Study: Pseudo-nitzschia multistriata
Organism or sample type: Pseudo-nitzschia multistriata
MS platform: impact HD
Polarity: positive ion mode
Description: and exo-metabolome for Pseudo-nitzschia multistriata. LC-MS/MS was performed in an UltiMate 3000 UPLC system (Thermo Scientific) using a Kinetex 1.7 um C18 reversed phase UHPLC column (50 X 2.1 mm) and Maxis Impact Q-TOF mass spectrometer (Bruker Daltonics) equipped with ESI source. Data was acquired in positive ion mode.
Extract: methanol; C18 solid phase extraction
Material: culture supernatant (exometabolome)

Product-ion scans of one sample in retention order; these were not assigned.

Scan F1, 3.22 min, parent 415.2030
S, above 40% of base peak: 119.048
M, 10-40%: 107.045, 120.051, 135.045
W, below 10%: 91.011, 105.030, 109.062, 117.031, 123.043, 133.029, 145.068

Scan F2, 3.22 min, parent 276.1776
S, above 40% of base peak: 136.041, 164.040, 220.110
M, 10-40%: 230.074, 276.177
W, below 10%: 97.982, 105.029, 109.061, 111.078, 119.047, 129.091, 137.044, 165.044, 174.025, 203.063, 218.092, 221.114, 231.080

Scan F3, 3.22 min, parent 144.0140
S, above 40% of base peak: 112.990
M, 10-40%: 111.982, 126.001, 144.014
W, below 10%: 70.948, 80.003, 98.984, 113.993, 114.986, 127.003

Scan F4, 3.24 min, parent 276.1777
S, above 40% of base peak: 136.041, 164.040, 203.060, 220.110, 230.074
M, 10-40%: 165.043, 231.077, 276.178
W, below 10%: 93.028, 97.981, 105.030, 119.048, 146.026, 157.070, 174.027, 204.069, 217.132, 232.148

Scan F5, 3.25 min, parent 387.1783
S, above 40% of base peak: 119.011, 174.987
M, 10-40%: 275.050, 331.118
W, below 10%: 83.004, 91.011, 105.029, 113.020, 120.015, 137.024, 147.084, 163.082, 173.007, 192.999, 227.026, 229.075, 231.056, 332.118

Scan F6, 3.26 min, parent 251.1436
S, above 40% of base peak: 179.042, 231.117
M, 10-40%: 91.010, 95.043, 105.028, 107.046, 109.060, 119.048, 121.064, 123.043, 131.050, 133.030, 135.083, 137.025, 151.043, 161.029, 162.035, 175.046

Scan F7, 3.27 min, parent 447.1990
S, above 40% of base peak: 165.001, 353.176, 447.200
M, 10-40%: 147.084, 241.042, 297.109, 354.180, 391.134
W, below 10%: 94.983, 143.051, 161.041, 166.004, 174.986, 183.014, 242.044, 298.114, 392.138, 445.305

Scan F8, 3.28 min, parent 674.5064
S, above 40% of base peak: 117.053, 175.104
M, 10-40%: 104.992, 115.036, 161.064, 233.111, 233.153, 234.158, 245.074, 276.179, 291.200, 317.159, 331.117, 335.209, 346.121, 348.121, 365.148, 383.149

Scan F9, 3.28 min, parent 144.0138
S, above 40% of base peak: 112.990
M, 10-40%: 111.982, 126.001, 144.014
W, below 10%: 70.947, 84.965, 85.974, 98.983, 113.996, 114.987, 128.026

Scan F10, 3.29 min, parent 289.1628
S, above 40% of base peak: 243.154
M, 10-40%: 145.068, 213.104, 244.157, 271.151
W, below 10%: 157.070, 173.066, 185.105, 200.130, 201.065, 214.106, 228.129, 241.101, 272.155

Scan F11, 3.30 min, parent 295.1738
S, above 40% of base peak: 119.048, 133.066, 147.084, 193.096, 209.093
M, 10-40%: 84.983, 105.029, 107.046, 121.064, 135.081, 137.061, 145.068, 157.070, 161.065, 161.101, 163.081, 175.083, 179.078

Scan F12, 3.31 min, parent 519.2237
S, above 40% of base peak: 151.019, 180.997, 313.105, 369.172, 463.158, 519.224
M, 10-40%: 83.004, 147.083, 203.058, 227.024, 233.071, 283.093, 314.108, 370.175, 464.164
W, below 10%: 174.987, 199.012, 257.036

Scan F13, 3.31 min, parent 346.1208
S, above 40% of base peak: 187.120, 195.030, 212.060, 223.053, 254.077, 346.121
M, 10-40%: 91.010, 105.029, 109.060, 117.032, 129.034, 145.067, 154.994, 159.049, 173.068, 211.064, 213.058, 224.055

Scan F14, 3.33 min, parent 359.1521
S, above 40% of base peak: 105.029, 245.075
M, 10-40%: 104.993, 191.058, 203.059, 204.068, 217.078, 218.049, 219.055, 219.094, 232.066, 246.078, 280.107, 281.114, 295.132, 305.117, 323.128, 357.250

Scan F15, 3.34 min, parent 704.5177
S, above 40% of base peak: 89.016, 133.050, 177.084
M, 10-40%: 195.095, 221.116, 283.158, 327.188, 335.206, 397.133
W, below 10%: 86.999, 239.129, 295.211, 347.175, 347.204, 381.138, 387.180, 415.244, 704.520

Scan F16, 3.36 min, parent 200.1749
S, above 40% of base peak: 200.175
M, 10-40%: 88.032, 102.050
W, below 10%: 74.013, 81.025, 83.040, 84.035, 86.017, 95.044, 97.059, 103.057, 114.053, 116.069, 123.078, 130.087, 142.043, 144.106, 157.068

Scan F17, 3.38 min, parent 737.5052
S, above 40% of base peak: 315.121, 371.188, 381.136, 737.505
M, 10-40%: 365.104, 382.139, 393.170
W, below 10%: 147.047, 174.986, 231.055, 247.051, 316.124, 365.219, 366.105, 371.227, 372.191, 394.175, 735.489

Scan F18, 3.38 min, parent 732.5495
S, above 40% of base peak: 315.121, 323.129, 341.141, 365.103, 371.188
M, 10-40%: 105.029, 117.052, 245.075, 295.131, 316.124, 324.133, 342.145, 359.153, 361.224, 363.238, 365.218, 372.190, 393.171

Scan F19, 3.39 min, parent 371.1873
S, above 40% of base peak: 174.986
M, 10-40%: 231.056, 259.054, 315.121
W, below 10%: 85.020, 104.993, 147.084, 175.990, 186.989, 193.000, 229.041, 316.126

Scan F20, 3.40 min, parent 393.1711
S, above 40% of base peak: 104.993, 123.042, 133.030, 393.171
M, 10-40%: 105.031, 121.064, 128.982, 131.051, 135.082, 139.077, 144.981, 145.067, 159.049, 161.102, 163.081, 179.079, 211.087, 391.237

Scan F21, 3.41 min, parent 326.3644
S, above 40% of base peak: 326.365
M, 10-40%: 91.011, 98.942, 105.030, 186.194, 218.094, 233.120, 324.182
W, below 10%: 104.994, 126.000, 152.031, 174.062, 187.198, 190.011, 233.013, 240.065, 258.077, 280.152

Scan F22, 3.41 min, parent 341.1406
S, above 40% of base peak: 104.993, 109.061, 123.079, 283.247, 339.240
M, 10-40%: 81.024, 95.044, 105.029, 107.045, 121.064, 123.043, 133.065, 135.081, 137.063, 145.067, 147.081, 149.100, 150.102

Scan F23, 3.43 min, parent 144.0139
S, above 40% of base peak: 112.990
M, 10-40%: 111.982, 126.001, 144.014
W, below 10%: 70.946, 80.004, 97.964, 98.985, 113.995, 114.986

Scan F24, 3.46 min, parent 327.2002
S, above 40% of base peak: 131.013, 209.072, 327.201
M, 10-40%: 98.943, 103.013, 104.993, 207.055
W, below 10%: 91.010, 105.030, 121.064, 132.017, 137.062, 181.071, 186.194, 191.058, 192.066, 210.075, 220.065

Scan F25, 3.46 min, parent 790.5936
S, above 40% of base peak: 117.053, 155.039, 175.103
M, 10-40%: 87.000, 115.037, 133.051, 176.105, 209.034, 233.154, 241.087, 283.171, 285.078, 286.202, 291.203, 327.200, 393.075, 449.142, 479.261

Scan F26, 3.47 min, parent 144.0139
S, above 40% of base peak: 112.990
M, 10-40%: 111.982, 126.001, 144.014
W, below 10%: 80.003, 84.966, 113.979, 113.995, 114.988, 121.929, 127.002

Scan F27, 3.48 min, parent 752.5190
S, above 40% of base peak: 89.016, 133.050, 177.083, 233.168, 277.198
M, 10-40%: 121.027, 147.046, 149.063, 165.060, 209.093, 319.210, 321.229, 375.202, 419.233, 735.491, 749.302, 750.300, 752.521

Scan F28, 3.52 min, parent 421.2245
S, above 40% of base peak: 146.948, 221.032, 321.129, 421.225
M, 10-40%: 203.018, 419.232
W, below 10%: 109.063, 120.929, 121.063, 123.045, 123.080, 141.055, 148.990, 164.962, 187.085, 222.034, 322.135, 419.267

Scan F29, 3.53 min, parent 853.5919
S, above 40% of base peak: 853.592
W, below 10%: 117.053, 175.104, 399.243, 421.225, 422.230, 459.295, 481.279

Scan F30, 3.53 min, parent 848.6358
S, above 40% of base peak: 117.053, 175.104, 233.152
M, 10-40%: 115.036, 291.200, 421.225, 481.280, 848.635
W, below 10%: 99.039, 118.056, 133.050, 157.091, 176.108, 177.082, 234.156, 447.298, 449.316, 482.279

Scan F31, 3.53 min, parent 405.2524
S, above 40% of base peak: 405.252
M, 10-40%: 93.027, 109.061, 119.012, 119.047, 121.064, 123.043, 137.063, 145.067, 403.234, 403.275
W, below 10%: 95.044, 105.029, 107.046, 135.046, 143.052, 145.088, 149.098

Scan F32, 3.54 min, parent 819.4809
S, above 40% of base peak: 133.051, 177.083
M, 10-40%: 89.016, 221.114, 421.226, 481.279, 635.387
W, below 10%: 105.028, 131.032, 134.055, 135.046, 175.065, 178.087, 265.147, 331.120, 489.205, 527.197, 636.396

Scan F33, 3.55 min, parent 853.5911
S, above 40% of base peak: 853.592
M, 10-40%: 851.575
W, below 10%: 117.052, 133.051, 165.063, 307.181, 383.195, 421.219, 453.191, 481.283, 482.282, 489.205, 491.332, 493.272, 493.307, 495.257, 497.275, 527.198

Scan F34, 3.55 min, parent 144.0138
S, above 40% of base peak: 112.990
M, 10-40%: 111.982, 126.000, 144.014
W, below 10%: 70.945, 98.985, 113.995, 114.986, 121.930, 127.998

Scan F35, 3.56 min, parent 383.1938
S, above 40% of base peak: 383.194
M, 10-40%: 327.127
W, below 10%: 109.060, 121.064, 123.079, 135.083, 147.085, 149.100, 150.968, 174.989, 181.055, 207.039, 225.049, 253.049, 267.102, 268.107, 281.118, 328.132

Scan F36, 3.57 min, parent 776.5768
S, above 40% of base peak: 89.017, 101.019, 133.050, 177.083, 383.195
M, 10-40%: 341.217, 355.229, 384.198, 413.299, 415.239, 417.253, 417.288, 419.265, 419.309, 421.231, 465.234, 591.356, 773.470

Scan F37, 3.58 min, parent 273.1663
S, above 40% of base peak: 255.155
M, 10-40%: 157.069, 211.088, 212.131, 225.105, 226.111, 227.157, 240.129, 256.158, 273.167
W, below 10%: 129.034, 143.051, 183.088, 185.068, 197.106, 198.114, 213.138, 241.134

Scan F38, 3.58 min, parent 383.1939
S, above 40% of base peak: 383.195
M, 10-40%: 95.043, 109.062, 121.063, 133.030, 133.065, 135.081, 137.062, 137.099, 147.087, 159.084, 165.096, 175.120, 189.137, 195.110, 267.102, 327.127, 381.284

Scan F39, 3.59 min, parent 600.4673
S, above 40% of base peak: 89.015, 133.051
M, 10-40%: 134.054, 177.083, 221.114, 415.246
W, below 10%: 109.060, 119.047, 144.016, 247.220, 265.234, 283.247, 327.189, 327.238, 371.218, 416.247, 455.131, 600.469

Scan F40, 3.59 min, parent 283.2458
S, above 40% of base peak: 95.043, 135.082, 191.080
M, 10-40%: 69.021, 79.008, 81.024, 83.040, 93.027, 97.024, 97.060, 107.045, 109.061, 111.041, 121.064, 123.079, 149.102, 176.055, 271.118

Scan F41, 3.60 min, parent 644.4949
S, above 40% of base peak: 89.016, 133.049, 327.236, 641.414
M, 10-40%: 134.052, 144.016, 149.063, 167.078, 177.082, 198.102, 319.211, 341.254, 345.226, 346.206, 347.243, 459.274, 642.383, 644.496

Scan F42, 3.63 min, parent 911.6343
S, above 40% of base peak: 911.634
M, 10-40%: 909.622
W, below 10%: 87.000, 89.016, 117.053, 133.051, 169.164, 175.103, 177.083, 213.197, 221.111, 257.228, 407.262, 427.267, 551.246, 908.517, 908.653, 909.501

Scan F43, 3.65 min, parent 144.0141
S, above 40% of base peak: 112.991
M, 10-40%: 111.982, 126.000, 144.014
W, below 10%: 70.948, 84.965, 85.974, 98.984, 113.994, 114.986, 121.927, 127.003

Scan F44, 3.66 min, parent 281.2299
S, above 40% of base peak: 81.024, 125.059, 141.093, 155.075
M, 10-40%: 79.008, 91.012, 93.028, 95.043, 97.059, 107.046, 109.062, 119.047, 121.063, 123.044, 123.079, 135.082, 148.990, 153.094

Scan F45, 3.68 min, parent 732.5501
S, above 40% of base peak: 89.016, 133.050
M, 10-40%: 117.052, 177.084, 184.045, 213.199, 321.225, 355.232, 369.244, 370.204, 370.251, 437.259, 730.418, 732.551
W, below 10%: 169.163, 301.257, 386.208, 649.454

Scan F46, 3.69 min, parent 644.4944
S, above 40% of base peak: 89.016, 133.050, 177.084
M, 10-40%: 85.056, 169.164, 213.196, 221.115, 257.228, 627.467, 644.495
W, below 10%: 87.000, 99.075, 117.052, 131.035, 175.067, 301.258, 321.227, 459.276

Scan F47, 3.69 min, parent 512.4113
S, above 40% of base peak: 89.016, 133.050
M, 10-40%: 123.043, 177.083, 327.187, 495.382
W, below 10%: 85.056, 87.000, 109.060, 121.064, 134.055, 163.080, 181.095, 213.195, 239.131, 257.229, 283.158, 301.258

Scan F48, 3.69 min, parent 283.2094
S, above 40% of base peak: 255.094
M, 10-40%: 79.007, 81.025, 83.041, 95.043, 97.022, 107.044, 109.061, 121.063, 123.078, 135.081, 212.071, 227.096, 240.068, 256.096, 269.102, 270.099
W, below 10%: 93.026

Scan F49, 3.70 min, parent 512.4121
S, above 40% of base peak: 89.016, 133.050
M, 10-40%: 85.057, 177.084, 327.186, 495.384
W, below 10%: 97.059, 107.029, 117.053, 121.064, 123.043, 134.055, 169.165, 181.095, 213.196, 221.115, 257.226, 301.257

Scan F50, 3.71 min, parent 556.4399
S, above 40% of base peak: 89.016, 133.051
M, 10-40%: 85.056, 169.166, 177.083, 237.122, 257.227, 371.218, 553.333, 554.344
W, below 10%: 119.049, 127.111, 134.056, 213.197, 221.116, 407.272, 539.409, 554.850

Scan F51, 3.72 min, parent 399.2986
S, above 40% of base peak: 399.299

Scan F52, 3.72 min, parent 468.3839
S, above 40% of base peak: 89.015, 133.050, 173.042
M, 10-40%: 71.037, 85.057, 109.062, 123.042, 133.029, 137.063, 141.056, 147.084, 149.099, 165.096, 177.085, 257.227, 283.156, 465.293, 466.527

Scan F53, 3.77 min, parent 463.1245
S, above 40% of base peak: 223.040, 225.020, 299.045
M, 10-40%: 224.042, 226.020, 284.992, 300.046, 301.044
W, below 10%: 72.999, 167.025, 207.007, 227.016, 266.982, 281.034, 282.033, 283.014, 297.067, 355.058

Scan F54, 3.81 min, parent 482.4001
S, above 40% of base peak: 89.016, 133.051, 283.157
M, 10-40%: 145.069, 177.083, 195.098, 239.127
W, below 10%: 90.019, 109.061, 117.031, 119.048, 123.043, 134.054, 144.014, 272.145, 284.163, 479.326, 480.269

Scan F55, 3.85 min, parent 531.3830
S, above 40% of base peak: 531.383
M, 10-40%: 119.048, 529.372
W, below 10%: 113.056, 114.051, 118.049, 123.043, 123.079, 133.029, 144.015, 145.067, 189.060, 195.074, 263.112, 267.102, 395.154, 396.156, 529.272

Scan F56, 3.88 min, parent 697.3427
S, above 40% of base peak: 581.241, 659.288
M, 10-40%: 393.078, 525.177, 582.245, 637.306, 638.309, 660.292
W, below 10%: 337.010, 394.079, 469.111, 526.182, 583.250, 639.317, 677.301

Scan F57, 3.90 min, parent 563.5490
S, above 40% of base peak: 282.261, 561.403
M, 10-40%: 95.042, 97.022, 109.060, 123.045, 123.081, 144.014, 181.058, 247.220, 265.232, 283.264, 307.247, 310.298, 560.382, 561.288
W, below 10%: 195.106, 308.251

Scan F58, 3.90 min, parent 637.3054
S, above 40% of base peak: 341.198, 393.076, 525.179, 581.242, 634.458
M, 10-40%: 113.020, 278.173, 337.011, 359.211, 469.111, 526.180, 582.245, 621.311, 635.461, 637.307
W, below 10%: 342.201, 622.314, 633.456

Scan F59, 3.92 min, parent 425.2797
S, above 40% of base peak: 425.281
M, 10-40%: 123.045, 123.082, 148.991, 355.139, 422.198, 423.205, 423.292
W, below 10%: 119.048, 144.014, 161.105, 177.056, 237.088, 354.136, 367.147, 369.232, 371.210, 408.185

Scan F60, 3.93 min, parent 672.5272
S, above 40% of base peak: 133.051, 201.064, 592.152, 593.154, 594.153
M, 10-40%: 89.014, 144.014, 177.083, 369.286, 520.130, 547.117, 564.159, 595.148, 611.162, 612.158, 652.170, 653.177, 654.173

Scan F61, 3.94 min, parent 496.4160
S, above 40% of base peak: 89.017, 133.050, 177.082, 283.159, 493.240, 494.561
M, 10-40%: 85.057, 123.002, 123.044, 123.078, 145.069, 195.095, 200.117, 224.121, 235.107, 239.128, 493.297, 494.241

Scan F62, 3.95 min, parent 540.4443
S, above 40% of base peak: 89.016, 133.050
M, 10-40%: 85.057, 107.009, 144.013, 159.049, 177.083, 282.258, 327.186, 523.413, 538.402
W, below 10%: 71.039, 119.011, 197.203, 239.127, 257.245, 285.263, 385.284

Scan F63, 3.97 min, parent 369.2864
S, above 40% of base peak: 284.992, 369.286
M, 10-40%: 72.999, 266.979, 268.960, 285.993, 299.045, 303.005
W, below 10%: 91.014, 149.012, 167.025, 169.004, 225.020, 269.961, 281.034, 283.012, 300.045, 355.059

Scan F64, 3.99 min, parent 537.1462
S, above 40% of base peak: 223.040, 225.020, 284.993, 299.045, 355.058
M, 10-40%: 73.000, 91.014, 224.041, 226.022, 285.992, 286.990, 300.046, 301.044, 303.004, 356.058, 357.055, 371.091, 373.070

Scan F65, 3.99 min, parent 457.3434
S, above 40% of base peak: 142.088, 277.126, 455.326, 457.343
M, 10-40%: 160.102, 245.109, 278.131, 411.281, 412.283
W, below 10%: 123.078, 143.094, 167.114, 195.109, 233.129, 340.211, 362.177, 454.292, 455.238

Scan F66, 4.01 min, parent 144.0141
S, above 40% of base peak: 112.990
M, 10-40%: 111.982, 126.000, 144.014
W, below 10%: 85.973, 98.984, 113.994, 114.991, 121.927, 127.007

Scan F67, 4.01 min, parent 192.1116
S, above 40% of base peak: 91.011, 119.012
M, 10-40%: 109.025, 192.112
W, below 10%: 95.012, 105.028, 110.028, 118.028, 120.015, 149.028

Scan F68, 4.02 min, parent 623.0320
S, above 40% of base peak: 540.003, 623.032
M, 10-40%: 393.961, 413.968, 415.964, 455.981, 475.988, 477.983, 541.005, 558.013
W, below 10%: 283.246, 287.931, 289.925, 331.939, 351.946, 353.942, 457.975, 559.018

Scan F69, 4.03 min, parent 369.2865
S, above 40% of base peak: 243.154
M, 10-40%: 81.025, 109.061, 121.028, 121.066, 123.004, 123.045, 209.053, 243.081, 244.157, 284.991, 299.046, 299.148, 311.221, 369.288
W, below 10%: 147.047, 181.057, 237.088

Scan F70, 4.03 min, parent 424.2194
S, above 40% of base peak: 95.044, 109.063, 135.079, 177.059, 209.054, 237.089, 255.080, 424.224
M, 10-40%: 109.025, 123.003, 123.041, 151.042, 193.057, 251.101, 293.123, 325.201, 343.122, 367.209

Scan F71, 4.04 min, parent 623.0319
S, above 40% of base peak: 540.002, 623.032
M, 10-40%: 393.961, 413.968, 415.965, 455.982, 475.989, 477.983, 541.006, 558.013
W, below 10%: 289.926, 329.944, 331.940, 351.951, 353.942, 457.977, 478.980

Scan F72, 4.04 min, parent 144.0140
S, above 40% of base peak: 112.990
M, 10-40%: 111.982, 126.001, 144.014
W, below 10%: 98.986, 113.994, 114.987, 121.929

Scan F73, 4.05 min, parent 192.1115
S, above 40% of base peak: 91.011, 119.011
M, 10-40%: 109.025
W, below 10%: 92.015, 93.028, 100.034, 105.003, 110.028, 118.026, 120.016, 132.043, 134.025, 192.113

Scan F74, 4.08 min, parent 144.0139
S, above 40% of base peak: 112.990
M, 10-40%: 111.982, 126.001, 144.014
W, below 10%: 70.947, 85.976, 98.985, 113.994, 114.986, 121.928, 127.995
